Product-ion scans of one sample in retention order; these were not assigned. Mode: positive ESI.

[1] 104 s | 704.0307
strong (>30%): 644.011
medium (5-30%): 498.017 578.972 643.926 645.014 646.014 648.961
weak (<5%): 80.944 175.026 369.067 530.945 602.000 643.856 645.273

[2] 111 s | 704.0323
strong (>30%): 644.014
medium (5-30%): 530.993 645.012
weak (<5%): 390.802 420.433 474.838 486.839 519.998 530.837 604.839 644.366 648.746 687.983

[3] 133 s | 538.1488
strong (>30%): 198.056
medium (5-30%): 151.094 180.054 195.020 199.059 200.052 443.282 538.142
weak (<5%): 136.073 150.084 168.006 260.119 301.881 534.791

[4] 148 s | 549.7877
strong (>30%): 549.787
medium (5-30%): 110.071 296.149 324.143
weak (<5%): 159.090 160.081 187.083 278.146 313.194 388.763 414.153 453.186 508.949 548.043

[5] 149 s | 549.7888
strong (>30%): 549.789
medium (5-30%): 110.072 296.149 324.145
weak (<5%): 159.095 175.120 246.111 251.127 314.997 325.140 340.127 445.927 540.774 541.283

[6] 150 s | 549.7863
strong (>30%): 549.791
medium (5-30%): 110.071 158.087 200.072 296.145 316.122 317.125 324.144 406.655 444.912 447.876 456.250 487.015 509.272

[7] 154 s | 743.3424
strong (>30%): 743.346
medium (5-30%): 244.095 308.140 313.133 457.058 497.193 498.169 528.185 578.307 629.794 680.352 736.863 737.994 739.173

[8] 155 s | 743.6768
strong (>30%): 240.136 265.047 411.040 483.256 497.191 577.880 598.908 643.998 654.304 670.339 680.841 695.355 732.346 737.333

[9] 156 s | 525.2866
strong (>30%): 525.284
medium (5-30%): 129.102 229.116 257.112 269.015 271.900 304.920 334.163 382.936 383.113 405.890 418.054 464.029
weak (<5%): 352.007

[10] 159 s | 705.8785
strong (>30%): 644.008
medium (5-30%): 173.123 193.951 198.171 227.158 342.184 483.251 491.273 568.663 629.517 645.007 656.362 686.630 703.899

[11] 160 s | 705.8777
strong (>30%): 644.008
medium (5-30%): 242.188 360.109 384.187 503.149 519.788 580.988 607.344 613.652 643.945 645.020 685.886 686.399 694.879

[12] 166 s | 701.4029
strong (>30%): 644.008
medium (5-30%): 205.183 369.086 370.131 444.959 540.030 566.003 566.930 587.475 645.004 681.426 698.326 701.399
weak (<5%): 444.778

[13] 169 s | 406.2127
strong (>30%): 406.214
medium (5-30%): 144.072 166.088 227.087 231.112 242.165 255.047 283.073 338.993 346.960 351.197 389.142
weak (<5%): 295.978

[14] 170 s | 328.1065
strong (>30%): 328.110
medium (5-30%): 255.115 294.119 295.131 313.085
weak (<5%): 179.021 182.063 183.017 212.087 224.122 245.818 266.883 296.138 314.082

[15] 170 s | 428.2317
strong (>30%): 428.230
medium (5-30%): 89.058 133.081 220.031 300.013 303.021 317.658 322.083 328.048 366.036 368.158 407.066 417.243 425.227

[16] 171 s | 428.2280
strong (>30%): 428.230
medium (5-30%): 166.087 253.142 291.031 308.755 318.944 344.868 346.061 363.067 368.975 404.003
weak (<5%): 316.906 410.279

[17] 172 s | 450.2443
strong (>30%): 450.242
medium (5-30%): 133.082 166.088 166.158 188.110 201.932 283.883 308.985 332.825 387.026 448.187
weak (<5%): 326.924 387.941

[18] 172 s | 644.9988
strong (>30%): 154.046 177.113 284.807 345.075 370.141 416.878 443.017 490.927 502.944 520.932 546.071 611.317 641.339 642.373

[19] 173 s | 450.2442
strong (>30%): 450.242
medium (5-30%): 89.059 166.085 188.061 247.207 271.934 286.951 348.906 401.233 404.054 412.970 447.774
weak (<5%): 255.106 334.016

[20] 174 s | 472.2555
strong (>30%): 472.255
medium (5-30%): 132.102 150.071 177.104 254.144 291.150 295.196 339.033 360.878 389.361 413.488 429.129 460.893 461.450

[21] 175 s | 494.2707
strong (>30%): 494.267
medium (5-30%): 89.057 148.037 161.990 258.991 282.873 291.025 330.932 364.863 392.005 414.931 434.793 469.927

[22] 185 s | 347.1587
strong (>30%): 215.115 347.159
medium (5-30%): 80.947 123.080 136.065 178.121 198.066 216.120 218.103 251.925 278.892 289.010 301.159 315.135

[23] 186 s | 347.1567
strong (>30%): 215.118 347.159
medium (5-30%): 107.967 136.075 186.082 186.112 187.117 198.063 217.124 270.131 302.018 315.133 316.135 345.192

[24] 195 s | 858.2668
strong (>30%): 102.055 136.075 155.077 159.091 373.204 588.304 687.372
medium (5-30%): 120.079 237.134 741.340 794.316 823.467 843.403 853.430

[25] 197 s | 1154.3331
strong (>30%): 1147.609 1147.674 1147.995 1150.499 1150.584 1150.659 1154.338
medium (5-30%): 1146.110 1147.491 1147.923 1148.156 1148.236 1150.784 1152.350

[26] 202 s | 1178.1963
strong (>30%): 274.090
medium (5-30%): 186.074 204.084 288.121 292.100 366.137 1067.372 1092.996 1095.072 1131.158 1156.613 1174.115 1175.378 1178.189

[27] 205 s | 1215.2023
strong (>30%): 204.084 274.089
medium (5-30%): 197.046 217.076 292.098 1107.231 1140.366 1178.315 1187.117 1193.974 1205.017 1205.662 1209.959 1215.202

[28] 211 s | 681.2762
strong (>30%): 299.137 300.140 429.167
medium (5-30%): 290.089 299.190 301.125 333.109 369.140 411.158 430.170 510.079 548.218 577.146 649.242

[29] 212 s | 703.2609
strong (>30%): 644.009
medium (5-30%): 124.034 174.048 253.054 270.891 368.837 404.929 453.192 492.164 522.959 630.183 645.013 646.005 684.140

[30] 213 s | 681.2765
strong (>30%): 152.070 299.139 429.164
medium (5-30%): 226.113 300.135 301.151 369.140 370.145 424.037 430.157 431.169 464.996 504.734 679.289

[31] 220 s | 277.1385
strong (>30%): 277.138
medium (5-30%): 80.947 192.040 193.941 274.281 275.275
weak (<5%): 271.907

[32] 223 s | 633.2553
strong (>30%): 299.136 633.258
medium (5-30%): 147.101 174.089 241.128 273.132 300.146 323.130 383.158 429.165 515.218 517.253 587.969 630.831

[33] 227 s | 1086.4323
strong (>30%): 120.080 147.075 248.123 288.153 398.202 416.212 417.213
medium (5-30%): 212.095 230.115 269.130 702.346 1059.362 1076.281 1082.812

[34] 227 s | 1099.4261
strong (>30%): 120.081 130.052 136.073 147.076 223.104 288.154 416.220
medium (5-30%): 169.095 1039.451 1066.098 1081.259 1081.778 1092.677 1097.340

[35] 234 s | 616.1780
strong (>30%): 616.173
medium (5-30%): 169.097 274.927 288.929 289.939 295.680 317.027 351.954 411.981 498.144 557.158 614.179
weak (<5%): 177.109 249.990

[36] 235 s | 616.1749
strong (>30%): 616.177
medium (5-30%): 498.143 557.157 558.168 614.186
weak (<5%): 229.921 267.944 270.892 299.135 472.139 499.152 531.071 543.090 556.187

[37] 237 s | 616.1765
strong (>30%): 616.176
medium (5-30%): 498.149 557.162 614.175
weak (<5%): 331.949 415.966 443.739 499.153 534.314 540.005 555.136 555.181 558.043 558.161

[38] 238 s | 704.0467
strong (>30%): 644.006
medium (5-30%): 155.022 230.004 360.194 476.783 514.966 524.194 545.843 566.790 598.983 617.990 645.015 684.959 687.751

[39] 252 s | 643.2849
strong (>30%): 643.283
medium (5-30%): 173.074 176.998 265.008 314.846 367.254 385.258 463.240 464.218 471.200 481.217 488.035 544.642 641.260

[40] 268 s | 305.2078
strong (>30%): 305.207
medium (5-30%): 80.945 145.092 203.139 254.112 299.142 301.143
weak (<5%): 256.831

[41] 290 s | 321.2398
strong (>30%): 321.238
medium (5-30%): 120.082 195.963 261.145 301.888 304.225 319.218

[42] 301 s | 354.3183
strong (>30%): 331.301
medium (5-30%): 77.005 99.063 111.061 124.036 127.096 146.105 147.082 295.283 313.292 314.314 332.311 349.321 354.314

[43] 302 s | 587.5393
strong (>30%): 283.101 284.971 285.180 291.102 297.031 299.129 336.874 361.304 375.203 410.756 461.326 520.974 529.747 553.349

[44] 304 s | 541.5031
strong (>30%): 541.505
medium (5-30%): 178.897 190.995 273.172 297.098 329.200 331.320 379.781 407.280 416.872 483.162 522.304 523.527 538.526

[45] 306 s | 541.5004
strong (>30%): 541.500
medium (5-30%): 90.973 149.013 196.972 222.904 274.175 376.135 484.990 523.482 538.376 538.995 539.343
weak (<5%): 143.086 198.864

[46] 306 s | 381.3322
strong (>30%): 381.328
medium (5-30%): 129.043 138.867 166.937 222.950 251.049 323.253 359.327 367.651 379.278

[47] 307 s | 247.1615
strong (>30%): 124.086
medium (5-30%): 123.121 189.120 206.139 211.084 212.145
weak (<5%): 139.984

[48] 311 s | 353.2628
strong (>30%): 331.298 353.263
medium (5-30%): 77.002 99.060 113.076 117.071 131.092 147.079 159.031 218.932 295.274 313.294 314.292 332.298

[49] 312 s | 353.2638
strong (>30%): 353.266
medium (5-30%): 103.058 129.074 147.081 295.278 313.295 331.303 332.304
weak (<5%): 131.086 145.107 167.130 303.111 331.270 333.304

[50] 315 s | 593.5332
strong (>30%): 575.515 593.532
medium (5-30%): 184.884 245.080 263.227 313.289 331.302 359.270 425.339 449.303 533.323 560.537 576.514 591.310

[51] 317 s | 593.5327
strong (>30%): 575.518 593.536
medium (5-30%): 279.237 307.231 359.272 365.261 384.301 407.309 431.519 553.265 557.645 576.515 577.527 589.342

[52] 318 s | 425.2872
strong (>30%): 425.288
medium (5-30%): 99.117 199.142 222.163 250.833 283.849 309.136 377.338 385.274 389.344 405.367 423.209
weak (<5%): 309.188 409.753

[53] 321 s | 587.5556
strong (>30%): 80.947 206.975 231.204 255.232 299.137 304.178 304.975 387.318 411.182 500.332 547.037 551.315 566.388 568.332

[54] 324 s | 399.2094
strong (>30%): 399.212
medium (5-30%): 100.075 143.105 151.146 165.124 177.166 196.862 278.253 286.952 300.164 360.029 367.438 383.200 383.314

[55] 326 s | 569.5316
strong (>30%): 569.536
medium (5-30%): 282.279 551.516 552.524
weak (<5%): 140.066 239.230 283.281 310.312 313.291 331.294 459.339 525.306 566.426 566.571

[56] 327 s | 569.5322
strong (>30%): 569.533
medium (5-30%): 283.274 300.306 317.251 552.523 566.564
weak (<5%): 117.033 239.239 245.194 282.272 299.302 551.511 567.399 567.562

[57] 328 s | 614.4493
strong (>30%): 299.255 614.442
medium (5-30%): 155.140 213.188 245.082 441.314 477.142 477.404 491.265 541.217 558.164 583.372 590.328 612.470

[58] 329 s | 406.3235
strong (>30%): 406.327
medium (5-30%): 82.944 178.122 184.892 221.182 237.073 360.322
weak (<5%): 153.930 240.036 312.949 321.214 339.225 355.667 362.927

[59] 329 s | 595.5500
strong (>30%): 595.548
medium (5-30%): 107.083 163.151 206.116 210.189 279.172 279.230 391.194 391.354 418.336 557.465 577.550 578.539 593.483

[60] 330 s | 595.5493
strong (>30%): 595.549
medium (5-30%): 577.544 578.541 593.420
weak (<5%): 137.095 191.152 203.127 277.214 279.231 343.263 523.446 557.454 592.458 593.465

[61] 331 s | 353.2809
strong (>30%): 313.291 331.298
medium (5-30%): 79.008 125.129 129.072 130.073 131.085 141.111 159.121 210.080 267.249 285.260 295.285 332.301

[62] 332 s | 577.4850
strong (>30%): 577.487
medium (5-30%): 95.083 139.107 147.113 164.845 165.119 183.141 185.004 211.168 463.374 499.269 528.852 553.479 575.464

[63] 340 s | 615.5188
strong (>30%): 186.151 281.245 299.261 300.261 335.213 337.232 338.238 339.248 367.215 613.453
medium (5-30%): 113.132 208.890 254.831 317.273

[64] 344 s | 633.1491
strong (>30%): 633.151
medium (5-30%): 223.059 356.065 357.066 371.101 631.232
weak (<5%): 206.887 279.232 311.132 372.093 373.104 446.076 631.409 631.440

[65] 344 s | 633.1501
strong (>30%): 633.150
medium (5-30%): 357.067
weak (<5%): 207.032 223.060 268.998 287.007 355.066 356.074 361.021 372.089 373.099 445.124 631.417 631.455

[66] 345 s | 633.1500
strong (>30%): 633.150
medium (5-30%): 267.210 282.053 305.237 332.110 355.072 357.067 358.070 372.105 373.103 375.101 616.474 630.558 631.450

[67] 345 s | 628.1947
strong (>30%): 331.100 343.104 355.067 371.100
medium (5-30%): 223.060 281.051 285.008 299.062 332.111 341.021 344.104 356.061 372.104 625.432

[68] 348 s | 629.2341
strong (>30%): 331.102 343.101 629.233
medium (5-30%): 332.102 344.103 373.101 625.401
weak (<5%): 165.082 223.061 225.034 265.107 393.874 445.124 446.129

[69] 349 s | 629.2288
strong (>30%): 331.102 343.097 629.236
medium (5-30%): 183.136 301.057 332.104 344.108 349.117 349.168 371.107 553.270 596.454 626.872 627.400

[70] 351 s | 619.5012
strong (>30%): 617.475
medium (5-30%): 331.947 337.232 339.250 351.957 393.962 476.002 477.988 540.005 616.472
weak (<5%): 245.929 250.911 340.264 455.986

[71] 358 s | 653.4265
strong (>30%): 373.186 391.194 393.192
medium (5-30%): 285.127 286.098 299.251 371.169 374.182 392.198 394.201 621.454 643.690 651.410 653.424

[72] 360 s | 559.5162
strong (>30%): 559.522
medium (5-30%): 167.139 191.190 235.934 245.226 279.158 279.244 425.173 478.434 501.226 522.684 539.411 557.377 557.429

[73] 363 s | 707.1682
strong (>30%): 707.167
weak (<5%): 114.058 147.063 355.068 357.065 359.023 360.028 371.107 373.094 413.184 431.062 447.117 612.625 669.431

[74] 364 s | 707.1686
strong (>30%): 707.169
weak (<5%): 223.058 225.062 297.084 299.088 355.068 356.073 357.067 371.105 372.098 374.100 430.091 448.115 449.116

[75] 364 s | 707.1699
strong (>30%): 707.171
weak (<5%): 223.069 281.049 297.079 342.017 355.064 356.065 357.067 371.103 373.108 429.089 430.100 446.117 705.476

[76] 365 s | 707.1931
strong (>30%): 114.065 146.068 190.906 198.869 208.982 248.046 282.053 298.084 322.256 374.106 607.349 641.470 644.008 705.509

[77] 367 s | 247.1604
strong (>30%): 124.085
medium (5-30%): 125.089 167.012 247.164
weak (<5%): 80.945 124.008 189.111 206.143 213.014 217.884

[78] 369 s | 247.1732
strong (>30%): 124.085
medium (5-30%): 125.093 148.077 161.050 173.082 189.114 190.124 199.982
weak (<5%): 124.053 230.883

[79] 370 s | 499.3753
strong (>30%): 499.369
medium (5-30%): 123.114 136.126 158.969 250.033 253.287 283.969 365.933 437.269 475.403 477.404 491.818 496.953 497.236

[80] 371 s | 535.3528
strong (>30%): 282.277 299.305
medium (5-30%): 80.948 281.295 300.308
weak (<5%): 283.282 489.807 499.378

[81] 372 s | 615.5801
strong (>30%): 339.253 615.586
medium (5-30%): 80.949 185.143 193.086 217.040 225.887 268.765 359.016 521.405 559.520 579.807 612.904 613.490

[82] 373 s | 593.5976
strong (>30%): 310.308 593.604
medium (5-30%): 196.864 224.991 229.143 231.054 309.329 311.319 327.337 426.177 442.938 576.406 590.395 591.465

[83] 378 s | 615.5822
strong (>30%): 615.587
medium (5-30%): 107.965 141.089 196.869 199.023 248.912 281.236 383.028 390.292 415.974 501.140 505.934 536.952 613.558

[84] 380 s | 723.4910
strong (>30%): 663.452 664.455 685.434 686.442
medium (5-30%): 107.966 495.269 551.324 607.393 665.459 687.443
weak (<5%): 80.949 608.392 688.451 721.461

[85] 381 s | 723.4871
strong (>30%): 685.435 686.441
medium (5-30%): 551.332 607.395 608.386 663.457 664.466
weak (<5%): 268.922 495.262 687.449

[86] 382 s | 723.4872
strong (>30%): 685.438
medium (5-30%): 495.263 551.327 607.389 608.395 663.456 664.456 686.435 687.440
weak (<5%): 552.329

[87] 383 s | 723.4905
strong (>30%): 685.438
medium (5-30%): 495.266 551.330 607.390 663.457 664.451 686.442 687.443
weak (<5%): 439.207 552.332 608.403

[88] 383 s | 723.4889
strong (>30%): 685.439 686.440
medium (5-30%): 495.261 551.333 607.391 608.396 663.457 664.455 687.435
weak (<5%): 665.465

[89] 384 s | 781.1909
strong (>30%): 781.187
medium (5-30%): 355.070 371.096 373.095
weak (<5%): 225.039 268.001 270.779 293.186 321.855 356.071 357.069 360.023 486.050 663.479

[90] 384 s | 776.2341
strong (>30%): 281.050 355.070 356.077 357.064 371.099 372.098 430.090
medium (5-30%): 256.817 282.055 297.082 299.059 429.091 445.115 446.122

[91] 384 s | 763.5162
strong (>30%): 101.070
medium (5-30%): 80.949 100.108 102.070 256.816 309.874 316.849 400.995 453.835 592.313 599.440 604.682 663.454 676.611

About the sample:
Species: Homo sapiens
Instrument: maXis
Study: DrugMetabolism
Repository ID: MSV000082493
